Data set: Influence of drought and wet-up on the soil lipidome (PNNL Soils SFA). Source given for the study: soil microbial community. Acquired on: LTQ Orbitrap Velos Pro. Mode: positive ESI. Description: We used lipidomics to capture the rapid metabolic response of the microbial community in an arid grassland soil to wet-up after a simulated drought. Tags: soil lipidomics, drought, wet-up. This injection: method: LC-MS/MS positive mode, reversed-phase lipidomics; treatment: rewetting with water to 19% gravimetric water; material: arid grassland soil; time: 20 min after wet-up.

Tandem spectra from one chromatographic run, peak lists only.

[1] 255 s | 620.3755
295.1295 14; 309.2104 7; 390.2466 6; 394.3061 9; 408.2460 24; 422.1796 7; 425.3820 5; 436.2489 6; 483.3096 6; 493.4091 4; 506.4297 4; 507.3409 100; 521.3217 80; 535.3366 32; 544.3957 12; 549.2816 21; 575.3939 21; 584.3557 7; 585.4070 4; 592.4050 94; 602.3577 49; 603.3714 12

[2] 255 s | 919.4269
572.2756 6; 746.5585 3; 789.4522 3; 805.6772 6; 806.6055 4; 817.4097 6; 831.5923 3; 833.4731 3; 843.4877 4; 849.5310 3; 850.4555 4; 851.4922 4; 857.6011 3; 859.4454 12; 861.5190 6; 865.5519 3; 875.5671 7; 883.5511 25; 887.5145 11; 891.4561 6; 901.4561 100; 902.5212 12

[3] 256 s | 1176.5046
296.3461 9; 500.4181 7; 642.1788 7; 644.3586 9; 661.5576 17; 676.4536 7; 745.7034 11; 828.3815 10; 950.4028 10; 1016.4473 11; 1029.8755 8; 1045.6895 8; 1086.6454 7; 1088.5791 10; 1090.7322 9; 1100.7087 8; 1116.5087 9; 1130.1821 13; 1140.6843 23; 1144.7939 16; 1158.7744 100; 1160.0098 15

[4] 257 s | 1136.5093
240.9685 60; 326.9549 100; 345.0419 60; 413.1613 49; 431.1168 87; 498.5228 29; 499.1708 75; 517.1805 95; 584.1080 14; 585.1319 81; 602.5408 12; 603.2523 80; 671.0542 92; 689.3982 52; 756.5266 14; 757.2874 42; 774.6453 10; 775.3942 34; 843.3666 26; 861.4247 24; 1118.6820 35; 1119.5146 41

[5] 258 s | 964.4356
155.0699 100; 173.0805 4; 241.1066 10; 259.1169 5; 345.1521 2

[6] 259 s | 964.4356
241.0215 67; 259.1534 13; 327.0479 82; 345.1530 62; 412.4368 16; 413.1586 57; 431.1795 93; 498.2623 15; 499.1686 55; 517.2610 100; 583.8652 9; 585.1650 61; 603.2850 95; 670.5687 17; 671.3150 38; 689.3112 69; 757.2307 27; 775.3685 20; 843.4208 8; 861.3795 13; 946.7784 34; 947.5921 46

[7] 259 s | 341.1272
285.0751 1; 323.1285 1; 323.1628 1; 325.0569 1; 326.0410 5; 341.1274 100

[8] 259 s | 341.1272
239.0844 4; 241.1594 4; 255.0488 5; 257.0073 5; 259.1594 3; 267.1554 3; 269.1787 3; 271.1339 4; 277.1888 2; 281.1698 12; 283.1660 4; 285.0839 22; 287.2413 3; 295.1366 12; 297.2103 9; 299.1664 10; 304.1422 2; 305.2523 16; 309.1764 4; 313.2197 11; 323.1302 100; 324.2437 9

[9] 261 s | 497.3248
107.0851 19; 133.1009 27; 135.1165 67; 145.0645 28; 147.0802 43; 239.0911 44; 243.1734 23; 289.1426 22; 327.1950 18; 339.1952 21; 343.1898 21; 355.1897 19; 377.2448 21; 393.2416 20; 395.2570 54; 405.2424 24; 411.2523 29; 423.2519 27; 429.2625 23; 461.3044 72; 479.3153 100; 497.3286 90

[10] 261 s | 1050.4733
240.9986 59; 259.0134 14; 327.0405 84; 345.0521 45; 413.1309 61; 431.1855 82; 498.3906 19; 499.2717 70; 517.1790 99; 584.6926 21; 585.3254 49; 603.2349 100; 670.0800 14; 671.1592 61; 689.3057 74; 756.6703 20; 757.4189 43; 775.3920 54; 843.3799 21; 861.4022 18; 1032.6862 90; 1033.4905 56

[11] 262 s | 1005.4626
589.6730 4; 671.8067 4; 739.4665 5; 859.5756 5; 917.4828 4; 919.4205 6; 921.7526 5; 935.7587 4; 937.5158 10; 943.5870 5; 945.4603 12; 946.5148 5; 951.6251 5; 960.8623 6; 961.6553 10; 969.6070 29; 970.6428 7; 973.6447 10; 975.5388 5; 986.5873 23; 987.5839 100; 988.6854 21

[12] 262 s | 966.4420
155.0698 100; 156.0732 31; 157.0747 6; 173.0804 4; 241.1065 8; 242.1101 4; 259.1164 3; 376.2220 3

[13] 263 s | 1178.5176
399.0190 4; 499.2622 7; 599.4852 18; 664.4034 10; 780.5204 4; 910.0181 4; 943.5299 4; 953.5865 5; 1016.0035 5; 1064.7159 5; 1076.4873 9; 1090.7211 5; 1120.2444 4; 1130.8610 4; 1134.6443 4; 1135.6982 12; 1142.5979 6; 1143.8455 5; 1146.6526 7; 1150.4855 4; 1160.6713 100; 1161.7935 9

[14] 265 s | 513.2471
147.0260 6; 153.0217 8; 171.0274 6; 299.1202 4; 313.1079 5; 317.1460 4; 331.1203 8; 335.1630 35; 349.1485 34; 411.2562 2; 445.2420 4; 459.2578 2; 467.2766 2; 477.2921 12; 495.2333 100

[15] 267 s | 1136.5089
240.9045 47; 327.0232 82; 345.0683 53; 412.3314 21; 413.1333 66; 431.1224 68; 499.0226 100; 517.1876 78; 583.7581 16; 585.0881 89; 603.2186 90; 670.6476 21; 671.3519 57; 688.7122 13; 689.4120 54; 757.3835 49; 775.2721 29; 842.4911 13; 843.3765 29; 861.3464 20; 929.3311 14; 1119.2852 22

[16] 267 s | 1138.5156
240.9664 54; 326.9773 100; 328.1327 45; 413.1460 69; 414.2106 43; 431.2156 72; 499.2791 42; 500.3452 56; 517.2180 50; 518.2649 42; 519.3265 39; 585.3995 48; 586.3192 50; 587.3205 38; 604.2993 55; 605.3632 63; 671.2157 48; 673.3549 51; 690.5021 51; 758.4537 45; 759.3604 41; 1121.6115 39

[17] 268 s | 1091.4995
412.8006 7; 576.6320 9; 593.3441 7; 671.2819 9; 675.5319 8; 677.5078 13; 697.5397 8; 707.4097 8; 779.5334 7; 804.6503 16; 805.3677 7; 949.5503 11; 971.4947 8; 992.6926 9; 1033.6029 11; 1037.6708 10; 1047.6909 15; 1059.5649 29; 1060.3627 7; 1063.5988 7; 1073.6384 100; 1074.5352 12

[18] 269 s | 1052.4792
240.9843 69; 326.9981 91; 328.0730 60; 345.0764 50; 412.8788 70; 414.0289 55; 431.0952 81; 432.1293 66; 500.1601 54; 517.1920 61; 518.2126 62; 585.1110 62; 586.2366 59; 587.2187 52; 603.1448 48; 604.2283 67; 605.2916 67; 690.3269 52; 691.3047 60; 777.3798 51; 1034.5951 61; 1035.4458 100

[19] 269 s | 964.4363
155.0697 100; 173.0799 4; 241.1065 12; 259.1167 5; 345.1515 2

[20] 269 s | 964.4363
240.9621 54; 327.0048 79; 345.0624 62; 413.0123 63; 431.0953 85; 498.6507 27; 499.3058 39; 517.1964 90; 584.5917 21; 585.2888 46; 603.2084 100; 670.4601 14; 671.2133 34; 689.2081 72; 756.7410 14; 757.5178 16; 775.3058 21; 843.3305 14; 861.3574 23; 928.4822 13; 946.4163 60; 947.3537 86

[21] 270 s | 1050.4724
241.0185 59; 259.1108 14; 327.0611 84; 345.1520 76; 413.0345 75; 431.1464 100; 499.0616 71; 517.1459 96; 583.7014 13; 585.0217 56; 603.2661 80; 670.7973 17; 671.4001 39; 689.2701 62; 756.5347 13; 757.3163 32; 774.7022 8; 775.3947 40; 843.2764 16; 861.4660 23; 1032.6715 36; 1033.5498 57

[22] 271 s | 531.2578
147.0303 5; 153.0727 6; 171.0434 4; 179.0559 3; 299.1151 4; 317.1276 4; 335.1292 15; 349.1818 4; 367.1363 18; 431.2595 6; 432.2760 6; 463.2234 4; 471.1657 4; 477.3021 6; 485.2459 4; 495.2782 16; 497.3156 5; 502.3312 4; 503.3283 7; 512.3456 7; 513.2602 100; 514.2626 3

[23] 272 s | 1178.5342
399.1909 17; 466.2672 10; 499.4640 26; 599.4839 13; 629.4020 12; 663.6858 10; 716.4384 15; 791.6895 10; 852.4042 19; 990.7538 10; 1015.7878 64; 1078.0062 11; 1106.9282 18; 1116.8884 14; 1118.7469 19; 1134.6213 21; 1135.7627 9; 1139.7942 9; 1142.6390 14; 1143.7441 12; 1160.6771 100; 1161.7092 42

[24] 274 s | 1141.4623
195.0622 1; 281.0988 4; 367.1354 8; 453.1719 12; 539.2089 16; 625.2455 17; 711.2822 17; 797.3182 15; 883.3557 12; 969.3906 11; 1055.4290 11; 1141.4635 100

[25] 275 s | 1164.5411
240.9189 61; 259.1044 16; 327.1733 100; 345.1084 75; 412.5071 28; 413.1902 57; 431.2039 86; 499.1161 84; 517.1961 67; 584.6997 13; 585.3265 37; 603.2269 40; 670.6987 12; 671.4232 25; 689.3353 24; 757.2590 28; 775.3124 14; 843.2347 7; 861.5154 8; 1119.5709 8; 1146.6427 37; 1147.7654 13

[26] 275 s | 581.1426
467.3844 4; 479.3859 5; 493.3620 6; 495.3971 6; 497.2824 6; 505.9585 53; 507.1209 7; 511.3988 4; 512.3667 3; 513.3179 19; 521.3986 6; 525.3683 4; 527.3860 4; 535.4746 4; 537.4283 8; 544.3361 4; 545.3412 22; 549.3376 7; 553.4437 5; 562.3817 33; 563.3591 100; 564.3280 8

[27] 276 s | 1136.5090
240.9854 61; 259.1306 8; 327.0432 90; 345.1535 44; 413.0118 77; 431.1281 98; 498.5865 23; 499.1905 65; 517.2251 69; 585.1039 94; 603.2401 100; 670.0029 8; 671.1979 66; 689.3335 52; 756.6814 13; 757.3589 23; 775.5385 36; 842.3454 10; 843.2635 23; 861.3334 22; 929.3859 16; 1119.3098 38

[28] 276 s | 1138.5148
240.8832 75; 327.0621 100; 328.1044 70; 345.0867 63; 413.2822 51; 414.1306 53; 431.1390 90; 432.2462 72; 499.0754 57; 500.1422 100; 517.1536 83; 518.2142 63; 519.2631 53; 585.2668 64; 586.1727 93; 587.1373 60; 603.1630 72; 604.2780 78; 605.3253 76; 672.4172 64; 690.4281 51; 844.2686 48

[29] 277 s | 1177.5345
336.0884 7; 517.3345 14; 578.3696 21; 585.0428 5; 588.1116 11; 617.3804 13; 663.4385 13; 671.2949 11; 681.3002 4; 757.5280 16; 775.4402 7; 776.5648 13; 951.8154 4; 960.7147 16; 1031.5192 4; 1105.8684 21; 1108.8826 6; 1117.7814 4; 1119.3157 9; 1123.7941 6; 1145.6415 8; 1159.6799 100

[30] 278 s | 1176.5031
602.2769 5; 618.5024 6; 646.5665 5; 697.8310 5; 731.2482 7; 740.5346 4; 833.0321 4; 880.3578 4; 954.6976 6; 1012.8228 4; 1014.4991 4; 1018.4520 4; 1028.9108 4; 1038.5919 11; 1107.6992 7; 1114.8781 4; 1131.8629 6; 1132.7584 10; 1144.7208 7; 1148.7976 11; 1158.6873 100; 1159.6105 19

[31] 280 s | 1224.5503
155.0699 100; 156.0733 23; 157.0751 3; 173.0806 3; 241.1065 11; 242.1113 3; 259.1172 3; 709.3586 5; 710.3644 4

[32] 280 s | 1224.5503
240.9388 40; 327.0087 100; 328.1110 49; 345.1304 46; 413.2866 49; 414.1411 32; 431.1395 41; 432.2459 40; 499.1011 75; 500.2150 55; 517.3126 50; 518.2654 41; 585.2603 58; 586.2405 45; 587.1849 41; 603.2999 40; 671.3553 50; 672.2983 55; 690.2902 47; 691.3084 36; 758.5984 36; 1206.7616 37

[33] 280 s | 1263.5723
655.0051 10; 745.3921 6; 860.6758 6; 863.7042 8; 893.8577 13; 965.1552 7; 1039.5577 10; 1125.7335 15; 1148.2335 9; 1177.7235 8; 1183.6475 11; 1193.5654 6; 1195.7029 11; 1201.6119 18; 1203.4763 10; 1208.9062 9; 1219.6406 26; 1227.8639 13; 1231.5557 17; 1234.1597 19; 1245.7098 100; 1246.6752 8

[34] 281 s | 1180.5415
665.5570 13; 666.4469 9; 775.3101 9; 778.6078 9; 779.9734 23; 803.0685 11; 868.7120 9; 962.7435 10; 1067.6399 12; 1078.5795 9; 1090.4052 13; 1108.7589 20; 1110.0729 9; 1112.6670 10; 1136.6798 13; 1137.8794 12; 1144.4407 10; 1148.7480 20; 1162.2474 65; 1162.8542 100; 1163.7955 34; 1171.1366 10

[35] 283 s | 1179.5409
578.3193 11; 624.3328 10; 778.9060 11; 867.5044 10; 877.7275 9; 897.8978 9; 926.4083 15; 953.2881 10; 962.8066 8; 995.7004 8; 1102.7893 10; 1103.8975 13; 1108.0031 16; 1111.6476 14; 1134.4484 12; 1136.7719 25; 1143.7692 22; 1144.7944 19; 1147.7920 9; 1159.6675 8; 1161.8022 100; 1162.8867 32

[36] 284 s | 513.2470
123.0446 2; 147.0088 10; 153.0494 12; 161.0046 2; 171.0463 10; 299.1356 8; 313.1436 4; 317.1417 10; 331.1337 6; 335.1639 46; 349.1283 26; 445.1541 3; 477.2871 10; 495.2485 100

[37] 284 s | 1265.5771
327.0992 6; 643.5048 7; 780.4407 6; 883.4001 8; 915.8114 6; 1003.8323 10; 1007.0232 9; 1107.8423 7; 1152.8315 6; 1171.5555 6; 1181.6409 10; 1194.0182 6; 1196.5378 24; 1207.9503 13; 1220.8419 7; 1221.6630 13; 1223.4149 11; 1229.7922 19; 1232.8474 7; 1233.8315 33; 1246.9392 21; 1247.8340 100

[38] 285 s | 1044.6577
592.4235 6; 625.4448 4; 643.3965 35; 657.4971 3; 661.3762 100; 675.4373 8; 679.4130 2; 861.6190 3; 879.7712 5; 1012.6933 3; 1026.6357 30

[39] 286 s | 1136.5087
241.0414 49; 327.1798 78; 345.0593 63; 412.2762 23; 413.2049 47; 431.2736 75; 498.3389 33; 499.2141 67; 517.2531 64; 584.3035 33; 585.1703 67; 603.3024 100; 670.4783 30; 671.2476 69; 689.2776 80; 757.2135 57; 775.3933 41; 842.3033 13; 843.4267 27; 861.2836 35; 1118.8695 14; 1119.6395 29

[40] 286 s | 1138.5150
155.0698 100; 156.0730 23; 157.0740 4; 173.0804 3; 241.1067 12; 242.1103 3; 259.1156 4; 520.8334 2

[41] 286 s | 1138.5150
240.9577 57; 326.9949 100; 328.1540 49; 413.1307 42; 414.1860 47; 431.2358 39; 432.2337 39; 499.3165 62; 500.3745 59; 517.2487 66; 518.3134 57; 585.3986 54; 586.2699 60; 587.3038 44; 604.2909 60; 605.3524 42; 671.1730 51; 672.3062 56; 690.2646 51; 691.3693 48; 1120.6919 82; 1121.5896 60

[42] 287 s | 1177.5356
637.3596 4; 649.5486 6; 663.5416 5; 664.5601 5; 722.4815 4; 839.7460 3; 948.4630 3; 960.7611 5; 961.7478 3; 1047.7507 5; 1066.0475 4; 1102.8527 5; 1105.8378 4; 1106.7480 10; 1109.5067 5; 1134.6332 6; 1135.8911 21; 1142.7157 14; 1143.7111 4; 1146.7965 5; 1160.6974 100; 1161.9095 16

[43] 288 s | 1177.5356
603.2795 5; 619.5467 7; 649.7830 5; 663.5530 18; 691.2690 5; 960.6573 10; 971.6579 7; 1075.3965 7; 1091.6631 8; 1101.7855 7; 1105.6296 10; 1108.5044 8; 1117.7231 5; 1121.6331 9; 1123.6034 12; 1133.8759 9; 1141.5956 14; 1144.1169 5; 1145.8595 11; 1147.4644 5; 1159.7395 100; 1160.7296 6

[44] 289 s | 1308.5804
326.9857 90; 345.1871 41; 412.9990 92; 431.1718 74; 499.0648 93; 517.2262 81; 584.0645 13; 585.1658 100; 603.2285 72; 670.6664 40; 671.3580 73; 689.3649 58; 756.5588 29; 757.3921 73; 775.5194 27; 842.4119 12; 843.3831 48; 861.5382 12; 929.5968 14; 947.6484 12; 1033.4767 18; 1290.6501 30

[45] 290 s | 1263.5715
432.3348 18; 499.2189 21; 619.5039 19; 687.4305 18; 748.5399 24; 752.6494 18; 857.7563 23; 904.9321 17; 1027.7272 32; 1099.4427 21; 1108.5532 26; 1143.4879 18; 1149.5782 20; 1175.5255 42; 1177.7532 30; 1185.7218 19; 1194.6652 21; 1203.8239 25; 1205.1243 47; 1219.9739 56; 1243.0374 51; 1245.7177 100

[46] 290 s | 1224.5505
155.0698 100; 156.0732 24; 157.0760 2; 173.0791 2; 241.1064 10; 242.1092 4; 259.1162 3; 710.3656 2

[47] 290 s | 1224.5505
327.1915 100; 328.2683 41; 345.2042 46; 413.0328 56; 414.0806 41; 431.1999 87; 499.2011 65; 500.1656 42; 517.1770 49; 518.1984 52; 585.1469 68; 586.2108 81; 604.2728 62; 605.3990 39; 671.5361 48; 672.3316 84; 690.4312 45; 757.3925 62; 758.5250 47; 759.3707 50; 845.3508 48; 1206.6876 58

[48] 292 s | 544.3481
298.2314 3; 346.2548 9; 397.3065 8; 417.3217 4; 445.2958 100; 455.2495 3; 473.2880 7; 499.3214 17; 516.3679 65; 526.3481 16

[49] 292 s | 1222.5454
241.0801 44; 327.1552 81; 345.1329 65; 412.0892 17; 413.1949 50; 431.1429 75; 499.2070 68; 517.2545 73; 585.1651 100; 603.3690 68; 670.4944 31; 671.3049 90; 689.4752 68; 756.7067 18; 757.3834 56; 775.3910 43; 843.4324 39; 861.4398 22; 929.2681 24; 947.3239 14; 1204.7286 22; 1205.6824 21

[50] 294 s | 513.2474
123.0563 2; 146.9936 11; 153.0254 14; 160.9982 3; 171.0894 12; 299.1222 6; 313.0754 7; 317.1206 8; 331.0891 19; 335.1495 37; 349.1210 32; 445.1833 2; 477.2834 6; 495.2289 100

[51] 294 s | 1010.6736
558.3245 5; 609.4001 29; 627.4149 100; 645.5563 3; 861.6866 3; 879.6492 7; 974.6660 3; 992.6714 43; 993.5144 5

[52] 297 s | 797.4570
402.3194 4; 421.2524 14; 508.3392 3; 557.3705 4; 695.4763 3; 703.4738 3; 709.5135 3; 711.3802 3; 713.4899 4; 721.4307 7; 725.4031 3; 729.3799 8; 735.5050 4; 737.4149 8; 739.3452 18; 741.4341 4; 753.5698 7; 761.4816 14; 765.4893 9; 769.5583 8; 779.4726 100; 780.5759 13

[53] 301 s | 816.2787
290.9925 27; 309.0325 100; 309.6758 3; 321.0217 2; 381.0472 6; 399.0826 41; 426.9474 37; 517.1769 6; 545.1929 12; 561.1566 3; 562.5594 25; 563.1978 98; 653.0984 7; 681.0020 17; 780.4235 3; 788.6375 2; 798.4787 15

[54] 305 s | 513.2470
147.0754 5; 153.0107 6; 171.0174 5; 299.1188 3; 313.0927 4; 317.1070 3; 331.1311 11; 335.1201 23; 349.1462 26; 411.2204 2; 425.2209 2; 429.2495 2; 445.2562 5; 453.3354 2; 459.2242 2; 469.3077 3; 477.3015 13; 479.3972 4; 494.5458 7; 495.2686 100

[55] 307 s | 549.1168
399.0856 1; 400.0931 1; 521.1221 2; 521.2542 7; 549.1172 100

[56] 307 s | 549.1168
447.3463 1; 461.2879 1; 465.2863 1; 473.3251 1; 479.2814 2; 480.2085 1; 481.2876 4; 489.3163 2; 491.3647 2; 492.7028 1; 493.4217 2; 503.2834 2; 505.3728 1; 512.3184 1; 513.3315 5; 514.2961 1; 517.3193 1; 521.3469 3; 530.2958 9; 531.3432 27; 532.3884 2; 549.1248 100

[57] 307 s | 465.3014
301.1863 15; 327.2609 2; 329.1787 5; 343.2146 4; 346.2277 3; 349.1668 7; 357.2576 2; 377.3824 3; 383.2657 2; 391.2701 2; 394.2440 8; 395.2812 9; 397.2724 8; 405.2740 3; 409.2715 6; 419.3272 10; 423.2678 2; 429.3110 7; 437.3290 4; 446.5044 4; 447.3320 100; 448.2517 22

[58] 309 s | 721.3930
495.3460 4; 563.3734 4; 569.2374 9; 581.2969 86; 601.3649 4; 607.3546 3; 619.3622 14; 633.3571 4; 635.3261 6; 637.3566 25; 652.5179 6; 653.3625 100; 661.3870 4; 663.3760 6; 664.6831 5; 665.3579 59; 677.3917 4; 685.4237 16; 693.6031 4; 702.6599 23; 703.4150 94; 704.3378 7

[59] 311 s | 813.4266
290.0627 3; 400.1816 5; 402.2359 3; 440.2248 6; 534.2943 3; 551.3337 20; 552.3475 4; 569.3365 7; 616.4516 3; 644.4622 3; 646.3450 30; 662.3757 9; 681.4406 6; 702.3245 7; 753.5925 5; 755.5103 4; 767.4546 5; 769.4773 22; 777.4913 8; 785.3975 4; 795.4668 100; 796.4766 5

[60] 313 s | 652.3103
291.0231 3; 309.0531 41; 378.0431 3; 379.0582 23; 407.2164 6; 449.1632 47; 465.8455 4; 467.1480 57; 477.1937 40; 494.0083 5; 495.1720 52; 536.5623 7; 537.2448 29; 547.2147 5; 563.3937 3; 565.1216 100; 584.2816 3; 616.4584 3; 617.3968 2; 633.4070 5; 634.4114 23; 635.3129 7

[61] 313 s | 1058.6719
592.4567 4; 643.3589 35; 647.4032 2; 657.5073 4; 661.3866 100; 675.4305 9; 679.5321 2; 893.6124 5; 1014.6931 3; 1022.6653 4; 1030.4556 2; 1040.6304 47; 1041.5192 6

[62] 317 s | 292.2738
118.0937 3; 122.0698 14; 123.0172 6; 242.1865 9; 243.1831 100; 244.2841 6; 247.2488 3; 255.2764 3; 273.2037 31; 274.2070 3

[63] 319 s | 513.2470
147.0307 7; 153.0479 6; 171.0635 7; 299.1364 4; 313.1258 3; 317.1590 7; 331.1576 3; 335.1536 44; 349.1378 37; 427.2476 3; 442.2850 4; 445.2519 5; 477.3240 13; 485.3796 2; 495.2577 100; 496.3702 2
